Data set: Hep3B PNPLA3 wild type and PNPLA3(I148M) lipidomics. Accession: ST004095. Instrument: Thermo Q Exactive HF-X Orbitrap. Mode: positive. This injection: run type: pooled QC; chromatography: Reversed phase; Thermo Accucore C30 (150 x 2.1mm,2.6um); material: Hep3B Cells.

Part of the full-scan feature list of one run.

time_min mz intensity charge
11.35 758.1822 1.7e6 -
11.37 1627.0776 4.7e6 1
11.37 764.7108 4.6e6 -
11.37 752.4991 4.5e6 -
11.37 772.7781 2.4e6 -
11.37 765.7270 2.2e6 -
11.37 753.4920 2.1e6 -
11.37 760.3728 2.1e6 -
11.37 768.5023 1.7e6 -
11.38 758.6327 6.6e6 -
11.38 1645.1262 6.2e6 1
11.38 758.6730 3.0e6 -
11.38 1619.1058 2.3e6 1
11.38 770.5502 2.2e6 -
11.38 758.9449 1.9e6 -
11.38 932.6147 1.2e6 -
11.40 1791.1444 3.9e6 1
11.40 552.5066 1.6e6 -
11.41 762.5801 4.9e6 -
11.41 909.5456 3.5e6 1
11.41 1774.1240 2.4e6 -
11.41 758.4202 1.7e6 -
11.41 861.6192 1.4e6 -
11.43 778.5375 3.3e6 -
11.43 1528.0553 2.3e6 1
11.43 1671.1427 1.5e6 -
11.43 758.9668 1.4e6 -
11.43 313.2734 7.3e5 -
11.44 802.6058 1.5e6 -
11.46 1515.0614 3.9e6 -
11.47 1507.0861 2.5e6 -
11.47 1558.0876 1.8e6 1
11.47 1672.1426 1.6e6 -
11.47 784.1770 9.4e5 -
11.48 1550.1143 7.5e6 1
11.48 930.6060 5.5e6 1
11.48 653.5493 4.4e6 1
11.48 1553.1258 1.9e6 -
11.48 828.6224 9.6e5 -
11.48 496.4203 7.1e5 -
11.50 750.5355 3.0e6 -
11.50 784.6507 2.8e6 -
11.50 850.5590 2.4e6 -
11.50 913.5785 1.8e6 -
11.51 1508.0761 2.3e6 1
11.51 1576.1268 1.4e6 -
11.51 1546.1002 1.3e6 1
11.51 805.5545 1.0e6 -
11.51 731.5402 7.5e5 -
11.53 1421.0158 1.1e6 1
11.53 1505.0531 8.6e5 -
11.54 1534.0962 2.0e6 -
11.54 1432.0381 1.8e6 1
11.54 652.5383 1.6e6 -
11.54 792.0609 1.3e6 -
11.54 1520.0888 1.1e6 -
11.54 1593.1653 1.0e6 -
11.56 723.5103 5.9e6 1
11.56 1501.1019 5.5e6 1
11.56 1474.0843 4.3e6 1
11.56 1569.1666 3.1e6 1
11.56 778.2012 2.8e6 -
11.56 791.0465 2.8e6 -
11.56 738.5049 2.7e6 1
11.56 1458.0519 1.7e6 1
11.56 1449.0669 1.6e6 -
11.56 779.1922 1.3e6 -
11.56 607.3902 1.3e6 -
11.56 538.5186 1.0e6 -
11.56 1447.0305 9.8e5 -
11.56 636.4972 8.3e5 -
11.56 706.5020 7.5e5 -
11.57 790.5790 2.5e6 -
11.57 823.5444 9.8e5 -
11.59 880.5889 2.5e6 1
11.59 731.6045 1.8e6 -
11.59 796.5239 1.5e6 -
11.60 816.5844 2.6e6 -
11.60 1572.1151 1.2e6 -
11.60 863.5630 1.1e6 -
11.60 1531.0731 7.3e5 -
11.62 1596.1186 1.1e6 1
11.62 864.5712 1.0e6 -
11.62 644.4940 9.4e5 -
11.62 736.5087 7.8e5 -
11.62 564.5341 7.8e5 -
11.62 707.4898 7.4e5 -
11.63 1554.0706 3.9e6 1
11.63 797.5296 1.6e6 1
11.63 736.6599 1.2e6 -
11.63 282.2789 1.1e6 -
11.63 726.7944 8.7e5 -
11.65 1484.0663 4.8e6 1
11.65 846.5999 3.2e6 1
11.65 834.5277 2.9e6 1
11.65 776.5486 2.3e6 -
11.65 214.4435 1.5e6 -
11.65 600.4676 1.1e6 -
11.65 1624.0765 1.1e6 1
11.65 748.4889 1.0e6 -
11.65 1578.0697 1.0e6 1
11.65 496.4200 6.6e5 -
11.66 764.5225 5.3e6 1
11.66 1528.1268 1.5e6 -
11.66 1580.0857 1.5e6 1
11.66 1504.0534 1.5e6 -
11.66 656.5241 1.3e6 -
11.66 1523.0831 1.1e6 -
11.66 699.6035 8.6e5 -
11.66 468.3892 5.8e5 -
11.68 1570.0962 1.2e6 1
11.68 1650.0920 6.4e5 -
11.69 687.6309 1.0e6 -
11.69 1462.0824 1.0e6 1
11.69 1488.0894 8.0e5 1
11.69 745.6549 7.0e5 -
11.69 723.5977 7.0e5 -
11.70 657.5282 7.9e5 -
11.72 728.5221 3.1e6 1
11.72 1495.1434 2.2e6 1
11.72 653.5493 2.0e6 1
11.72 738.3823 1.1e6 -
11.72 770.5084 1.0e6 -
11.72 628.4975 9.0e5 -
11.72 1452.1010 7.7e5 -
11.72 751.5353 6.1e5 -
11.73 860.5405 1.1e6 -
11.73 726.2368 7.5e5 -
11.75 774.5427 6.9e6 1
11.75 1511.1765 3.8e6 1
11.75 1485.1596 2.6e6 1
11.75 817.5883 1.5e6 -
11.76 804.5524 5.2e6 1
11.76 690.5421 2.3e6 1
11.76 1478.1149 1.5e6 1
11.78 753.6752 3.5e6 -
11.78 1473.1594 1.9e6 1
11.78 753.7387 1.3e6 -
11.78 1592.1635 1.2e6 1
11.78 1565.1418 1.1e6 -
11.78 797.6509 9.9e5 -
11.79 1504.1328 2.1e6 -
11.79 892.5892 1.8e6 -
11.79 615.5340 1.4e6 -
11.79 753.2412 8.7e5 -
11.79 1507.1330 8.3e5 -
11.79 313.2732 7.9e5 -
11.81 1506.2209 6.1e6 1
11.81 1537.1925 5.9e6 1
11.81 836.6058 5.3e6 -
11.81 759.6936 3.2e6 -
11.81 791.5712 2.2e6 -
11.81 751.5999 2.1e6 -
11.81 760.7100 1.6e6 -
11.81 753.9852 1.2e6 -
11.81 786.5474 1.0e6 -
11.81 512.4151 7.2e5 -
11.82 1499.1751 6.0e6 1
11.82 1561.1893 1.7e6 1
11.82 1533.1568 1.1e6 -
11.82 753.2280 1.1e6 -
11.82 856.5829 9.4e5 -
11.82 1591.1559 8.9e5 -
11.82 886.6304 8.4e5 -
11.82 302.7943 7.8e5 -
11.84 1568.1602 2.2e6 1
11.84 1555.1498 1.3e6 -
11.84 827.5614 1.1e6 -
11.87 784.5175 3.4e6 -
11.87 1052.7095 3.0e6 1
11.87 860.6161 2.6e6 -
11.87 1492.1300 2.3e6 1
11.87 1505.1328 1.7e6 -
11.87 819.6089 1.5e6 -
11.87 741.6346 1.1e6 -
11.87 678.5071 5.8e5 -
11.88 1530.1474 4.6e6 1
11.88 826.5586 2.6e6 -
11.88 831.5700 1.9e6 -
11.89 570.5474 2.0e6 -
11.89 1554.1447 1.7e6 -
11.89 814.6119 9.6e5 -
11.91 746.6484 3.9e6 -
11.91 784.6505 3.1e6 -
11.91 752.5704 2.5e6 -
11.91 740.6427 2.2e6 -
11.91 1556.1614 2.2e6 1
11.91 861.6199 1.7e6 -
11.91 743.6040 1.4e6 -
11.91 710.5599 1.4e6 -
11.91 1594.1774 1.1e6 -
11.91 342.3083 9.3e5 -
11.91 817.3865 6.9e5 -
11.92 830.5665 3.1e6 -
11.92 818.6048 2.3e6 -
11.92 822.5401 1.7e6 -
11.92 1525.1946 9.1e5 -
11.92 688.5200 8.2e5 -
11.92 571.4606 8.0e5 -
11.94 601.5183 4.1e6 -
